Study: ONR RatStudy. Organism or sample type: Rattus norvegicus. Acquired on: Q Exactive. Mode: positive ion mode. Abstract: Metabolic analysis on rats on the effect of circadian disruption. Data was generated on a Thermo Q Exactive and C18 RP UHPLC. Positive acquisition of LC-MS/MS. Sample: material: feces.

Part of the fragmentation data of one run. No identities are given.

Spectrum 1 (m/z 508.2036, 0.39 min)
strong (>30%): 136.0757 165.0547 182.0812
medium (5-30%): 123.0440 127.0390 129.0544 147.0441 166.0581 183.0852 264.0676
weak (<5%): 69.0339 85.0286 119.0492 137.0792

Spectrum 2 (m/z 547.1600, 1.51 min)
strong (>30%): 547.1635
medium (5-30%): 58.0657 70.0655 76.0814 86.0963 138.0547 359.3948 385.1132 520.5463
weak (<5%): 113.1195 185.0789

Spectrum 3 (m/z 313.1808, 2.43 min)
strong (>30%): 249.1639 267.1742 295.1700 313.1829
medium (5-30%): 111.0441 120.0809 145.1014 189.1275 207.1171 209.1326 221.1329 250.1674 268.1779 277.1609

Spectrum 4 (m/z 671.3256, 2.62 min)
strong (>30%): 347.1581
medium (5-30%): 204.0634 213.1236 348.1613

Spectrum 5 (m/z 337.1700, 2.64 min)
strong (>30%): 164.0708 182.0813
medium (5-30%): 124.0757 126.0913 136.0756 150.0915 165.0744 183.0849
weak (<5%): 83.0857 148.0759 166.0863 275.1756 295.1655 319.1546

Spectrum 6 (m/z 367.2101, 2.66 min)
strong (>30%): 349.2013 367.2112
medium (5-30%): 81.0701 95.0855 105.0701 107.0856 119.0855 145.1014 267.1742 285.1848 289.1792 303.1951 313.2165 331.1908

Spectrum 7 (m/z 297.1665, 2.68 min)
strong (>30%): 297.1660
medium (5-30%): 81.0701 93.0701 95.0855 105.0701 107.0854 121.1012 133.1011 145.1016 159.1163 215.1423 243.1385 261.1475 279.1580

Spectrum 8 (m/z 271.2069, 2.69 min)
strong (>30%): 81.0702 93.0701 95.0855 107.0856 123.1171 131.0855 133.1011 135.0803 171.1169 193.0856 235.1311 253.1960 271.2060
medium (5-30%): 159.1167

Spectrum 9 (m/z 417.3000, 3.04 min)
strong (>30%): 81.0701 83.0857 93.0701 95.0857 105.0701 107.0858 109.1015 119.0855 121.1014 126.0914 129.0912 133.1016 145.1020 381.2798

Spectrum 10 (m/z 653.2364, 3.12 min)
strong (>30%): 333.0627 343.1631
medium (5-30%): 180.1022 334.0650 344.1666

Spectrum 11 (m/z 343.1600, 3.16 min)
strong (>30%): 60.0449 95.0856 343.1617
medium (5-30%): 81.0701 83.0858 107.0856 119.0854 123.0804 140.0682 151.0756 169.0869 263.1279 289.1792 307.1889

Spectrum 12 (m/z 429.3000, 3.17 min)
strong (>30%): 81.0701 93.0701 95.0857 107.0856 109.1012 119.0857 121.1014 133.1008 145.1015 147.1170 157.1015 159.1169 411.2894 429.3000

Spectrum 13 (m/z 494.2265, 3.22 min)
strong (>30%): 202.0838 494.2256
medium (5-30%): 147.0657 182.0813 189.1239 203.0875 206.0814 313.1513 325.1521 369.1424
weak (<5%): 81.0701 109.1014 146.0577 184.0729

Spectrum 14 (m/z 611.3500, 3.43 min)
strong (>30%): 180.1020 303.1698
medium (5-30%): 168.1021 181.1056 301.1548 304.1729 327.2321 344.1718 468.2504
weak (<5%): 81.0701 164.0711 253.1953 486.2614 593.3341

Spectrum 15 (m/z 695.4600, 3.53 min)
strong (>30%): 209.1327 251.1794 297.1844
medium (5-30%): 173.1325 210.1360 252.1828 253.1950 298.1878 327.2317 329.1837 345.2423
weak (<5%): 147.1169 159.1171 187.1485

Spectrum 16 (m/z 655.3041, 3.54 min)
strong (>30%): 180.1021 329.1835 349.1085
medium (5-30%): 196.0970 303.1696 330.1879 350.1109
weak (<5%): 73.0287 89.0598 126.0913 140.0686 181.1058 269.1141

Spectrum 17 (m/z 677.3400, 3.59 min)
strong (>30%): 180.1021 303.1698
medium (5-30%): 83.0857 126.0915 181.1055 304.1732 305.1866 324.1083
weak (<5%): 86.0967 134.0964 140.0684 206.0811 222.0766 416.2191

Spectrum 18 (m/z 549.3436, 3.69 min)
strong (>30%): 299.1750 300.1826
medium (5-30%): 301.1862 424.2598 425.2670 549.3422

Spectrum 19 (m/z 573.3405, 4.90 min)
strong (>30%): 202.0837 315.1671
medium (5-30%): 140.0681 146.0574 148.0732 203.0873 316.1708 327.1674 328.1714 573.3449
weak (<5%): 95.0855 109.1012 281.1608

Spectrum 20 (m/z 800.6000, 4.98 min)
strong (>30%): 337.2521 355.2633 356.2665 373.2737 408.3108
medium (5-30%): 319.2417 338.2556 357.2783 374.2771 409.3141
weak (<5%): 213.1638 358.2821

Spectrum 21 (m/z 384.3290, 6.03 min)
strong (>30%): 384.3296
medium (5-30%): 92.0526
weak (<5%): 97.1011 308.2951

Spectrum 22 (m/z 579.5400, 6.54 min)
strong (>30%): 281.2956 282.2782 310.3103 323.3049 324.2889 579.5458
medium (5-30%): 270.2471 283.2816 296.2944 299.3058 325.2928 327.3400 341.3164 539.0494

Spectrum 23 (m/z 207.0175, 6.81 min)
strong (>30%): 115.9641
medium (5-30%): 73.0651 133.9746 149.0708 156.9909 165.1133 165.9908 166.0977 184.0016
weak (<5%): 59.0496

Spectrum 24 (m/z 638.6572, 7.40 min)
strong (>30%): 309.3257 310.3091
medium (5-30%): 311.3139 327.3371 328.3400 593.5990 594.6009

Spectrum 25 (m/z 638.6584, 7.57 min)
strong (>30%): 309.3262 310.3089
medium (5-30%): 311.3138 327.3373 593.6003 594.5993
weak (<5%): 328.3400

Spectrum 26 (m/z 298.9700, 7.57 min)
strong (>30%): 90.9768 162.9980
medium (5-30%): 184.8888 230.9850
weak (<5%): 64.9779 89.0597 103.0390 164.0016

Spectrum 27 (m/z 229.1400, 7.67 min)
strong (>30%): 163.9652 211.1261 229.1430
medium (5-30%): 90.9767 116.9515 117.9598 118.9677 119.9753 134.9623 145.9542 148.0870 189.1138 205.0033 212.1291
